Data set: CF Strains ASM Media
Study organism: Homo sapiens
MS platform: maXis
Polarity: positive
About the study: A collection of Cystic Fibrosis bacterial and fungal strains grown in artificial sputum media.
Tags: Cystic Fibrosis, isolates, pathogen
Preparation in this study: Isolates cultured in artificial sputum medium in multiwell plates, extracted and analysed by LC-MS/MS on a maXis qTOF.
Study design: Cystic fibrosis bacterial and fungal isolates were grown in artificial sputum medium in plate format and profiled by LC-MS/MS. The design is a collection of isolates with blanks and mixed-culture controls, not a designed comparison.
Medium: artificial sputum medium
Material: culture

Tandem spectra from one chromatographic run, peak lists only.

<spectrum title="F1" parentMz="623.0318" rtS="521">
<mass_to_charge>93.0749 115.0862 116.0692 116.0879 121.1084 159.0722 177.1326 184.0741 250.2517 252.2637 255.0925 264.2686 266.2583 269.9648 271.1975 282.2715 309.3279 338.0316 341.3472 369.3253 371.9813 393.9668 406.6689 439.4269 456.9940 475.9906 476.9843 477.9858 520.0081 539.3040 540.0052 541.0042 558.0104 559.0339 621.4507 623.0303</mass_to_charge>
<intensity>18 19 19 19 22 36 18 32 20 26 18 90 20 23 18 19 18 22 18 22 18 19 21 18 19 30 19 36 22 27 100 29 66 28 20 83</intensity>
</spectrum>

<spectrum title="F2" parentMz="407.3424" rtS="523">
<mass_to_charge>96.0848 100.0751 108.0427 125.0015 133.0993 141.0226 159.0847 159.1148 169.0829 184.0712 184.8879 213.1197 217.1520 223.1154 226.1064 237.1451 249.2495 264.2700 265.2690 265.9493 266.2639 285.1542 325.1565 344.1956 345.1109 346.3454 362.3674 373.2244 389.3475 392.3893 405.2550 405.3014 405.8154 407.3419</mass_to_charge>
<intensity>13 15 6 8 13 8 9 9 9 90 12 9 9 11 12 10 5 22 10 8 8 7 7 10 7 8 8 11 14 14 11 12 8 100</intensity>
</spectrum>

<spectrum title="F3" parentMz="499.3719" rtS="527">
<mass_to_charge>53.0669 83.0868 105.0676 107.0465 121.0669 122.1036 142.0870 147.0824 147.1151 163.1184 175.1172 181.1234 189.1013 190.1199 191.1158 192.1422 208.1313 209.1167 209.1426 216.1068 218.1203 234.1199 235.8613 236.1278 237.1321 248.0962 253.1343 254.1388 292.1963 305.1816 374.3008 390.1877 442.3064 457.3471 496.3497 497.3232</mass_to_charge>
<intensity>9 8 7 11 9 9 9 8 8 12 9 7 8 21 7 8 15 13 9 27 15 7 7 100 18 9 8 24 8 7 8 9 9 9 8 10</intensity>
</spectrum>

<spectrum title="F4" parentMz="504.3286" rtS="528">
<mass_to_charge>83.0143 89.0574 121.0624 123.0454 123.9069 162.1314 163.1153 164.0902 181.8167 184.0995 190.1225 191.1294 208.1374 209.1366 216.0998 218.0668 221.8582 235.1278 236.1269 254.1360 255.1367 300.2564 305.1758 332.1791 333.9287 335.2086 388.2521 392.1995 411.2999 413.1281 444.1291 444.3072 445.3093 457.2744 502.3064 504.3279</mass_to_charge>
<intensity>14 12 13 15 13 14 14 13 16 13 18 15 13 12 13 15 14 12 56 28 24 12 21 45 15 15 12 20 12 16 15 62 31 13 13 100</intensity>
</spectrum>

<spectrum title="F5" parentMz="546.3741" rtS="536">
<mass_to_charge>123.1138 125.1335 126.8941 133.0580 163.0758 165.1052 167.0727 179.0637 190.0563 197.0790 207.0602 217.1314 218.1167 222.0654 223.1272 225.0713 232.9880 257.2749 267.0916 275.1629 281.1736 304.2860 312.1942 336.1737 377.1906 416.2412 434.2516 434.2974 435.2526 439.1036 489.3093 498.3529 502.3503 543.3749 544.3895 546.3770</mass_to_charge>
<intensity>11 13 14 13 12 13 11 14 13 15 13 11 11 12 17 24 11 11 12 12 11 13 13 14 13 13 35 18 17 14 14 13 14 17 14 100</intensity>
</spectrum>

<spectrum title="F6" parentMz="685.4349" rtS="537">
<mass_to_charge>95.0084 149.0609 159.1098 164.0139 169.1915 175.0408 180.0654 184.0737 190.1469 219.2074 221.1127 242.2833 250.1542 252.2652 260.1671 272.1608 277.1715 297.1267 318.1705 319.2052 330.7688 345.2365 365.2998 366.3935 415.3980 438.3377 496.2544 497.2656 514.1995 549.4808 608.4135 614.0084 629.4154 682.4717 683.6511 685.4343</mass_to_charge>
<intensity>4 5 4 4 4 5 5 8 5 4 7 7 5 4 5 5 6 4 5 4 4 5 5 5 6 4 4 8 6 7 4 4 6 4 4 100</intensity>
</spectrum>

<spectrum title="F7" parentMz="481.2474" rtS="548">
<mass_to_charge>83.0866 87.0539 147.0459 159.0744 193.1378 197.1280 205.1368 228.1493 228.2213 233.9749 235.0494 245.9898 268.2979 273.2469 275.0822 278.2941 286.1718 287.1479 288.2369 290.7973 291.1093 298.2581 308.1573 309.1225 324.1890 326.2897 353.2413 379.2930 398.3214 425.1855 441.6686 449.1529 451.3928 457.3120 479.3097 481.2477</mass_to_charge>
<intensity>11 11 14 13 13 11 15 11 12 9 11 12 10 11 19 14 11 10 11 11 9 13 14 12 13 13 9 11 10 16 9 9 11 9 14 100</intensity>
</spectrum>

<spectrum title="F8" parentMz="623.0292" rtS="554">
<mass_to_charge>175.1407 184.0941 206.1919 223.1718 237.2144 239.0959 251.1361 252.2673 264.2705 265.2722 282.2815 292.1994 297.1404 311.1800 313.1820 320.1611 349.1589 351.2971 362.3296 363.2761 366.1537 369.3071 379.1425 440.4210 462.4366 490.3005 523.4133 537.3575 540.0077 553.7562 577.4636 605.6146 614.1363 621.0526 621.1812 623.0311</mass_to_charge>
<intensity>24 24 22 21 25 25 21 26 61 32 59 22 26 22 29 28 21 28 22 22 21 51 21 23 21 22 22 21 38 24 24 33 23 31 31 100</intensity>
</spectrum>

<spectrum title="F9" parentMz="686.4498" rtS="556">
<mass_to_charge>87.0460 93.0730 110.1022 115.0766 117.0899 138.0546 149.0602 200.7958 219.1741 220.1796 224.0933 231.1620 237.2216 251.1015 252.0915 279.1213 279.1702 280.1240 280.2578 297.1322 299.3099 335.1819 335.2159 336.1893 391.2483 445.1852 446.1877 447.1861 471.2283 501.2452 502.2520 549.4052 549.4852 550.4806 646.4528 684.4516</mass_to_charge>
<intensity>9 10 8 10 13 8 17 9 13 9 10 8 14 8 10 79 9 10 13 9 9 14 15 11 11 100 9 14 8 20 17 10 66 20 9 15</intensity>
</spectrum>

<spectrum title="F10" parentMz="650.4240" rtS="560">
<mass_to_charge>93.9881 115.0820 123.1209 135.1181 184.0753 185.1015 189.0192 228.1376 229.0874 231.1651 233.1762 247.2514 252.2675 253.2739 259.1693 262.2409 264.2693 265.2718 282.2777 284.1552 289.1730 369.3941 396.2578 396.2852 397.2833 413.0071 428.2746 509.5717 568.4235 590.3964 591.3951 592.3975 630.6107 632.6228 647.4311 650.4229</mass_to_charge>
<intensity>11 11 11 9 15 11 9 9 10 12 9 10 17 9 9 10 100 35 21 18 10 8 20 9 10 9 10 9 11 18 11 9 9 10 21 36</intensity>
</spectrum>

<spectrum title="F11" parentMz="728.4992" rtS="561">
<mass_to_charge>115.0734 117.0915 176.1314 181.9482 184.0746 185.0755 186.1272 215.1422 227.1000 229.1446 233.1687 233.2036 244.1637 247.2796 278.2118 305.1851 311.2574 318.1691 333.2464 367.2617 383.1711 389.2738 546.4089 589.5153 590.5176 591.5320 653.3602 683.4784 684.5664 685.4353 686.4329 687.4401 717.4958 721.4789 726.4955 728.4979</mass_to_charge>
<intensity>6 5 5 5 100 6 10 6 5 8 8 5 6 6 5 5 5 5 5 6 7 5 6 15 16 13 5 6 5 37 30 6 8 5 8 12</intensity>
</spectrum>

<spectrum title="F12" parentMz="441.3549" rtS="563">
<mass_to_charge>93.0654 117.9594 120.0759 123.1161 167.0369 171.0818 178.0784 183.0654 191.0526 231.1833 267.0692 279.1277 283.9406 311.3030 337.2392 341.2372 349.1221 351.3020 361.1088 383.2374 384.3239 384.3668 393.9742 395.2773 395.3287 399.2910 399.7837 401.3472 405.3074 426.3518 438.3838 439.2291 439.3763 439.4068 441.3525</mass_to_charge>
<intensity>9 9 12 12 22 9 13 12 14 7 9 10 12 9 7 7 10 9 9 12 12 7 8 14 12 9 10 7 9 7 9 12 12 10 100</intensity>
</spectrum>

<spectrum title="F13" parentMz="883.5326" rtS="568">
<mass_to_charge>117.0692 135.1203 139.1450 149.0632 162.0737 184.0697 219.1777 237.2122 260.1613 262.2503 283.0187 283.0633 305.9751 312.2572 313.2756 322.0132 343.3513 353.2452 394.0643 472.2359 473.3101 480.2766 527.3130 528.3010 549.4772 550.4879 565.2236 582.3315 585.2469 680.5198 694.3608 714.4577 750.4189 865.6166 880.6235 883.5317</mass_to_charge>
<intensity>11 12 15 12 18 12 12 11 12 13 22 13 14 13 23 11 11 12 13 13 12 12 12 17 17 13 12 12 14 14 19 12 12 12 12 100</intensity>
</spectrum>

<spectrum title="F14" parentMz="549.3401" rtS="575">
<mass_to_charge>76.9932 137.0567 151.9997 165.0546 177.0531 183.0639 185.0767 205.1179 221.1498 221.9351 227.0977 252.2699 260.1173 264.2669 265.0692 265.2738 266.1405 268.2656 277.2310 278.2836 282.2764 288.1900 293.1705 294.1735 353.2305 378.1947 391.2806 434.2563 437.2153 489.3984 507.3526 514.4697 546.3743 547.3840 547.4358 549.3334</mass_to_charge>
<intensity>8 9 9 19 8 12 9 8 9 12 8 18 9 100 9 10 10 9 8 10 25 8 12 13 10 8 14 9 12 9 11 9 32 8 9 27</intensity>
</spectrum>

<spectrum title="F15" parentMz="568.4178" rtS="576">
<mass_to_charge>99.0476 154.0974 165.1614 169.0053 174.1450 177.0954 181.0803 195.1294 207.0691 219.1749 225.1151 228.0835 256.1927 261.1089 264.2699 267.2833 268.1647 280.2577 282.2768 283.2541 284.1536 284.2821 298.0662 310.3139 311.2220 312.2981 312.3382 313.3050 322.2059 350.2964 371.2262 389.3630 394.3960 407.3224 453.2280 518.5447</mass_to_charge>
<intensity>66 60 60 50 48 51 100 74 60 77 47 49 71 54 100 51 47 56 84 59 74 56 55 93 57 67 67 82 55 57 57 52 50 48 55 48</intensity>
</spectrum>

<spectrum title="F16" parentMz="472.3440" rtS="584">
<mass_to_charge>57.9742 93.0691 125.0567 127.0784 135.0461 137.1218 150.1013 153.0559 153.1561 154.0536 154.0850 154.1269 155.0721 155.1082 167.0623 171.0629 171.1413 173.1025 179.0051 182.1196 183.1189 190.1248 197.0827 197.9747 210.1133 221.1864 225.1090 248.1146 251.0383 298.2377 298.2755 316.1649 351.3387 360.2166 362.2292 362.2839</mass_to_charge>
<intensity>31 51 51 53 35 30 30 100 33 48 40 35 67 26 25 50 29 37 28 35 28 36 26 28 51 25 33 27 30 30 29 27 31 58 98 27</intensity>
</spectrum>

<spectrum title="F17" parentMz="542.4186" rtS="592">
<mass_to_charge>89.0424 129.1275 149.0245 162.0671 168.0119 197.0809 240.1176 250.2486 252.2557 253.2101 257.2652 260.1644 261.1692 262.1682 264.2664 265.2712 266.2793 266.3009 266.8416 267.2671 282.2785 284.2253 284.2957 286.1790 311.0574 367.2387 413.2899 443.2248 487.2946 487.4306 515.1917 523.5220 539.2579 540.4172 540.5487 542.4157</mass_to_charge>
<intensity>5 3 3 3 3 4 3 3 3 4 4 100 21 7 10 4 4 4 3 4 3 4 4 4 3 4 3 3 3 5 3 3 3 5 12 4</intensity>
</spectrum>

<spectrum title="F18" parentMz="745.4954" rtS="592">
<mass_to_charge>95.0848 97.1047 108.0882 124.1150 133.0856 141.1619 165.0108 167.8445 177.1194 184.0753 184.1077 186.1253 246.9202 249.1617 256.1381 338.8507 339.2900 341.3031 363.3028 379.2183 491.3443 603.5346 604.5309 605.5516 606.5513 607.5511 624.4208 632.3487 663.4882 684.4304 685.4741 687.4896 688.6147 729.6495 743.5850 745.4954</mass_to_charge>
<intensity>14 9 8 9 8 8 13 10 9 100 10 8 8 9 9 9 12 17 8 9 10 43 19 59 43 10 9 9 15 8 29 11 9 9 10 81</intensity>
</spectrum>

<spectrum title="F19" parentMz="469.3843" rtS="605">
<mass_to_charge>79.0563 89.0592 126.0625 136.0253 212.2383 222.9104 233.1366 240.2622 249.2839 252.1797 266.2804 282.2746 283.1837 283.2874 286.1754 298.9969 335.2084 342.2252 348.3643 355.0783 396.3722 427.2998 428.2660 429.3157 436.3710 440.2985 448.3784 466.0683 466.8282 467.7994 469.3843</mass_to_charge>
<intensity>8 7 7 6 5 6 5 5 3 4 4 6 5 8 6 4 3 7 6 5 6 4 3 4 4 7 5 3 8 7 100</intensity>
</spectrum>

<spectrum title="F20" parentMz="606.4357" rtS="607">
<mass_to_charge>79.0581 175.1132 184.0698 198.1287 199.1139 208.1374 216.0688 217.1230 220.1530 235.1329 249.1522 258.1502 261.1539 262.1436 263.1244 264.2714 268.9433 276.1607 276.2315 277.1624 281.1637 286.1453 304.1537 305.1625 322.1641 323.1691 324.1720 388.2882 390.2540 434.2899 435.2915 450.3676 546.4105 547.4107 603.4156 606.4336</mass_to_charge>
<intensity>4 5 5 4 4 4 4 6 4 7 4 8 4 5 4 13 5 36 4 17 4 7 32 8 100 17 7 13 4 18 7 5 10 11 7 9</intensity>
</spectrum>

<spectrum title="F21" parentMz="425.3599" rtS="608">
<mass_to_charge>107.0964 126.0111 131.0227 135.1157 145.0210 146.8316 151.0380 161.0938 198.0670 201.1563 211.0757 216.1219 251.0068 252.9189 261.7805 263.0847 290.9128 311.2885 324.1964 332.0749 334.1901 358.7587 368.2387 384.3857 392.3497 395.0752 403.4360 411.2997 416.7722 421.7093 423.3274 423.3806 425.3587</mass_to_charge>
<intensity>2 2 2 3 3 2 4 3 3 2 3 3 2 3 2 3 3 2 1 3 3 2 3 2 2 2 2 2 2 2 1 2 100</intensity>
</spectrum>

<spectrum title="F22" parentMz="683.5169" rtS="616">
<mass_to_charge>89.0649 151.0381 174.1293 200.1315 210.0720 213.1051 216.1487 225.1449 234.1526 238.1164 244.1342 251.0910 262.1460 263.1417 272.1672 280.1526 288.1240 290.1368 303.2917 306.1284 308.1477 309.1546 311.1113 322.2024 326.1645 332.2997 344.1993 362.1895 364.2145 372.2496 443.2916 519.3663 574.3358 626.4424 627.4327 628.4604</mass_to_charge>
<intensity>13 12 17 13 13 15 14 13 15 13 27 35 23 14 12 31 13 25 14 17 100 21 17 15 24 14 13 15 20 14 12 32 13 38 12 24</intensity>
</spectrum>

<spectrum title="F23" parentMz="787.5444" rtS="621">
<mass_to_charge>86.0979 87.0430 117.0919 124.0863 125.0670 146.9811 155.0193 184.0726 185.0758 186.0890 200.1233 225.9333 248.9830 267.9177 276.1599 306.1304 320.2077 321.1617 364.1749 383.3308 418.2798 429.2916 508.3297 602.5416 605.5596 606.5613 646.5644 706.5544 726.5227 727.5334 727.9112 728.5314 784.5754 785.5219 786.0377 787.5351</mass_to_charge>
<intensity>5 10 5 5 6 6 5 100 11 6 6 5 6 5 6 9 5 5 9 6 5 5 6 5 5 6 5 9 5 12 6 9 5 8 7 33</intensity>
</spectrum>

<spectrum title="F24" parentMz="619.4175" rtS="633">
<mass_to_charge>78.0433 99.0417 137.0591 151.0332 177.0902 244.1013 250.2454 264.2702 265.2743 266.2834 282.2838 289.9983 303.9637 310.9837 336.3209 351.9672 362.3068 363.2572 380.3117 393.9609 404.2872 455.9850 478.9797 504.3261 507.2957 540.0031 544.8484 558.0222 559.5095 600.6202 603.5175 613.5159 616.4606 616.5796 617.3511 619.4207</mass_to_charge>
<intensity>17 15 18 16 21 16 16 100 19 26 45 19 16 15 16 29 23 15 25 25 20 23 16 16 19 37 17 28 21 16 16 18 32 17 16 75</intensity>
</spectrum>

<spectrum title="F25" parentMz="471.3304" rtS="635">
<mass_to_charge>133.0833 136.0719 136.0974 185.0773 191.1130 199.9714 210.1067 251.0386 256.2177 260.1624 261.1597 288.1970 307.1154 308.8108 311.3135 314.2067 320.1187 325.8130 328.0810 331.2680 332.2238 333.2101 336.7975 371.1662 371.2304 379.9715 410.2607 419.2275 427.2852 450.4861 451.3598 469.3404 469.3878</mass_to_charge>
<intensity>68 99 60 67 66 67 62 41 43 100 52 34 68 34 59 45 78 34 48 30 64 47 32 46 36 79 55 46 53 32 55 52 39</intensity>
</spectrum>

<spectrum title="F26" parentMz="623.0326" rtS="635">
<mass_to_charge>86.0979 87.0467 99.1209 115.0862 181.9428 227.9546 233.1308 239.2344 252.2757 252.2968 263.2656 264.2673 265.2672 282.3108 312.2296 325.1925 341.3069 351.3033 369.3078 405.0552 411.4009 413.9733 480.3818 495.3492 507.3038 551.4948 554.0606 571.5797 604.6007 605.6036 620.3640 620.4548 620.5436 621.3740 621.4324 623.0318</mass_to_charge>
<intensity>21 19 21 32 24 16 15 17 16 16 15 100 68 14 19 16 17 30 20 16 15 15 19 15 20 15 17 15 30 23 30 24 24 17 57 100</intensity>
</spectrum>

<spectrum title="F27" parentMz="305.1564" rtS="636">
<mass_to_charge>91.0562 93.0595 105.0328 105.0512 121.0514 122.8449 128.0680 132.0464 133.0534 145.0881 146.0629 147.0703 156.0827 160.0396 162.0544 166.9879 170.1054 175.0631 176.0668 178.0517 187.0565 188.0679 190.0920 192.0621 201.0690 202.0870 203.0980 206.0292 213.2356 228.1015 230.1144 258.1493 285.1777 286.1798 303.2086 305.1591</mass_to_charge>
<intensity>9 11 11 9 10 10 10 12 9 8 13 23 11 11 12 9 8 100 29 11 14 9 16 9 10 11 14 8 8 8 18 9 9 13 11 18</intensity>
</spectrum>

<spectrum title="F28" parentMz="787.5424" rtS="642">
<mass_to_charge>77.0299 87.0596 125.0002 131.0319 138.1282 146.9931 155.0068 184.0738 185.0772 197.0702 198.9718 261.1700 296.1441 323.1634 406.1879 415.0415 427.2261 486.2857 563.2354 574.3629 588.6161 592.5168 605.5555 619.5374 649.5175 689.6463 700.4210 706.5444 727.1868 727.5157 729.5419 747.4801 785.5308 785.5825 786.0203 787.5497</mass_to_charge>
<intensity>10 12 9 11 9 9 10 100 16 12 9 11 9 10 9 10 9 9 12 9 10 9 9 9 9 16 11 19 10 14 17 9 17 16 9 41</intensity>
</spectrum>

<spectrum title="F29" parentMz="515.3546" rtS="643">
<mass_to_charge>87.0466 124.0907 180.1107 212.2384 213.1139 217.1080 219.1455 250.1888 256.2707 257.2637 260.0885 265.0618 274.8037 277.2377 298.1795 303.8286 354.8089 359.2109 368.3441 369.2260 371.3566 381.8113 426.7784 432.8116 453.7743 456.1741 469.3143 471.2887 487.3296 495.3931 512.5014 512.8931 513.3539 513.3945 513.5291 515.3524</mass_to_charge>
<intensity>23 21 14 22 18 13 14 17 38 16 13 18 16 14 14 17 13 14 11 14 14 17 12 21 12 14 13 12 14 14 15 12 19 17 12 100</intensity>
</spectrum>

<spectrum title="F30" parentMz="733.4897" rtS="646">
<mass_to_charge>138.9108 157.1211 160.1320 171.8730 177.1207 184.0737 185.1313 200.1288 203.1292 204.1306 206.1433 215.1414 215.1880 217.1784 235.1647 255.1608 256.1604 264.1824 293.7136 319.2301 339.2839 352.1555 353.3017 376.1815 449.2927 562.3823 589.5186 591.5312 592.5349 615.5001 616.4976 729.2094 730.6809 731.4954 731.6088 733.4797</mass_to_charge>
<intensity>12 37 13 12 11 100 11 13 11 13 15 10 12 10 14 18 12 11 10 13 10 11 12 10 11 15 19 19 16 46 22 11 11 11 10 38</intensity>
</spectrum>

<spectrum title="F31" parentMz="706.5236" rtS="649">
<mass_to_charge>115.1288 117.0952 124.9991 128.0276 164.1158 165.1641 181.9509 184.0741 184.1994 185.0783 197.1200 200.1196 225.2376 254.1441 258.1687 264.2689 307.1363 313.2835 319.2053 334.1270 403.2130 437.2690 464.2639 482.2633 483.2704 510.3215 548.3897 563.5026 564.5127 594.3993 595.4062 605.5435 703.5131 703.5715 704.4781 706.5272</mass_to_charge>
<intensity>7 7 6 6 5 6 5 100 7 13 6 6 6 5 6 7 6 6 7 5 6 5 6 9 7 7 6 14 8 18 7 10 6 12 6 42</intensity>
</spectrum>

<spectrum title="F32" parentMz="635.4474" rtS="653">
<mass_to_charge>83.0758 214.0812 250.2515 252.2704 260.1653 264.2697 264.3139 265.1038 265.2707 265.2980 282.2789 282.3280 283.2874 307.2683 335.1284 337.1182 337.3226 338.2177 351.2047 372.2533 393.1809 465.3863 467.3008 469.3270 521.3128 523.3256 525.9218 549.3209 577.3789 579.3691 585.2614 588.6085 601.6031 633.4301 633.6411 635.4450</mass_to_charge>
<intensity>6 6 6 13 8 32 6 5 12 7 9 6 6 7 7 6 6 5 6 6 6 6 6 6 11 16 6 6 9 6 6 9 6 29 6 100</intensity>
</spectrum>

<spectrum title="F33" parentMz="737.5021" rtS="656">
<mass_to_charge>120.9673 137.0918 147.1161 161.1423 164.0056 175.0830 184.0736 193.0830 221.0799 223.1037 238.8810 239.0890 260.1654 264.2665 283.1172 294.1431 313.1839 381.0419 449.2147 575.4941 577.5119 583.2970 598.4869 603.5261 623.3788 624.3853 659.4974 675.4725 677.4959 697.1688 697.2371 733.4919 734.5169 735.5071 735.5718 737.5017</mass_to_charge>
<intensity>11 13 12 17 22 11 100 12 12 12 12 33 12 15 12 11 13 16 11 15 13 12 15 13 16 25 11 23 12 11 12 16 31 71 18 19</intensity>
</spectrum>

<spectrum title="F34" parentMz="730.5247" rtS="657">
<mass_to_charge>120.9661 149.0560 177.1197 184.0711 204.1333 235.1594 237.0770 239.0917 257.0964 280.0980 282.2713 297.0923 302.1814 303.1324 323.2058 336.1529 339.2385 358.2243 412.2235 447.3058 453.3365 526.2758 555.4153 563.3728 589.5204 590.5049 591.5305 616.3697 618.3983 667.5366 673.4775 675.4659 710.4891 727.4592 728.5040 730.5218</mass_to_charge>
<intensity>9 11 8 42 9 9 16 14 9 8 9 11 10 8 10 8 10 8 10 8 8 11 11 17 30 11 18 10 20 13 17 15 8 12 31 100</intensity>
</spectrum>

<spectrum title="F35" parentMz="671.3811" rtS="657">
<mass_to_charge>117.0886 137.1056 149.1385 191.1074 203.1291 221.1126 237.2246 247.2419 260.1606 264.2727 265.2710 290.2792 292.3013 300.2976 305.2056 312.2960 313.1748 335.2340 354.2361 373.2589 396.2813 401.9722 403.6917 475.3046 553.3841 561.3336 583.5796 610.3734 610.5256 614.4771 625.9065 653.3901 669.4279 669.5145 669.5728 671.3796</mass_to_charge>
<intensity>10 8 9 9 10 12 8 8 9 11 13 8 8 11 9 9 7 10 8 9 7 8 7 10 18 8 10 11 8 8 7 10 10 9 8 100</intensity>
</spectrum>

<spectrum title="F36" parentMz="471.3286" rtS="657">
<mass_to_charge>111.1182 174.0506 182.0178 211.1277 215.7890 226.9471 239.1082 260.1750 282.8026 285.3287 291.7985 301.2181 306.2866 335.2740 337.2351 355.1833 363.1662 392.3262 409.4072 425.3340 426.3185 427.2630 428.3155 429.2705 452.2932 452.4201 454.9987 469.3012 469.3453 469.3801 469.4606 471.3288</mass_to_charge>
<intensity>17 7 6 5 7 12 10 4 10 7 5 8 6 6 5 4 6 5 8 7 5 6 9 11 7 9 6 11 8 9 5 100</intensity>
</spectrum>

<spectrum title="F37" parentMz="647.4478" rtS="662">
<mass_to_charge>96.0441 135.1160 147.0439 165.0739 190.1236 211.0594 211.1137 212.0582 229.0741 240.1384 247.1204 252.2716 262.2520 264.2704 265.2724 282.2802 286.1426 289.1294 294.1334 304.1559 304.2207 305.1923 319.1928 341.1911 363.2843 378.2319 392.3269 406.2183 474.3021 475.3036 490.3447 535.3278 537.3544 587.4265 630.6140 647.4501</mass_to_charge>
<intensity>10 9 9 9 16 50 10 12 19 11 9 12 17 80 15 20 15 11 9 13 10 9 9 11 9 12 9 17 12 13 11 16 9 11 13 100</intensity>
</spectrum>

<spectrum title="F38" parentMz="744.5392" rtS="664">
<mass_to_charge>99.0814 121.1282 123.0677 135.1160 160.9053 164.0063 184.0712 186.1227 195.0010 197.1285 200.1234 280.1251 288.1196 300.1844 308.1511 309.1464 311.2611 314.2739 397.0262 415.2243 475.3007 520.3050 576.4951 577.5376 600.4915 603.5277 604.5446 605.5491 632.4185 643.5557 683.4387 699.4178 700.4139 741.6336 742.5152 744.5370</mass_to_charge>
<intensity>13 10 12 10 11 10 14 10 17 11 11 10 10 10 10 13 18 10 10 11 10 10 10 11 11 23 10 17 13 12 11 12 20 11 11 100</intensity>
</spectrum>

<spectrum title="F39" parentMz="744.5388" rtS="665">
<mass_to_charge>99.0437 146.9762 164.0127 184.0726 203.1264 223.1035 226.9472 231.1137 249.0707 251.0952 265.2496 278.1487 288.1125 308.1466 309.1321 321.2791 361.6791 380.8554 570.3755 599.4857 599.7972 601.5049 603.5330 605.5481 605.7073 606.5899 615.5189 617.4929 630.3992 632.4136 632.4987 666.5389 699.4113 700.4255 742.5242 744.5349</mass_to_charge>
<intensity>10 10 13 16 9 10 9 10 9 9 8 9 9 16 10 9 9 9 9 10 9 13 13 15 10 9 9 9 15 25 9 11 11 22 34 100</intensity>
</spectrum>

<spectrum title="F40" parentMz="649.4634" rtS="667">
<mass_to_charge>124.0773 149.0608 167.0694 193.0495 195.0646 208.1058 213.0733 229.0691 241.8423 252.2665 260.1428 264.2686 265.2688 266.2734 279.2336 282.2782 286.1488 305.1638 310.2477 310.3108 335.2772 365.1948 423.2783 425.2142 477.3128 478.3226 535.3232 536.3262 537.3372 538.3465 588.6276 590.4407 646.6206 647.4440 647.6262 649.4621</mass_to_charge>
<intensity>4 9 6 7 8 5 25 5 5 8 5 44 14 5 5 11 7 5 4 4 4 7 5 5 5 6 8 6 21 10 5 5 9 41 5 100</intensity>
</spectrum>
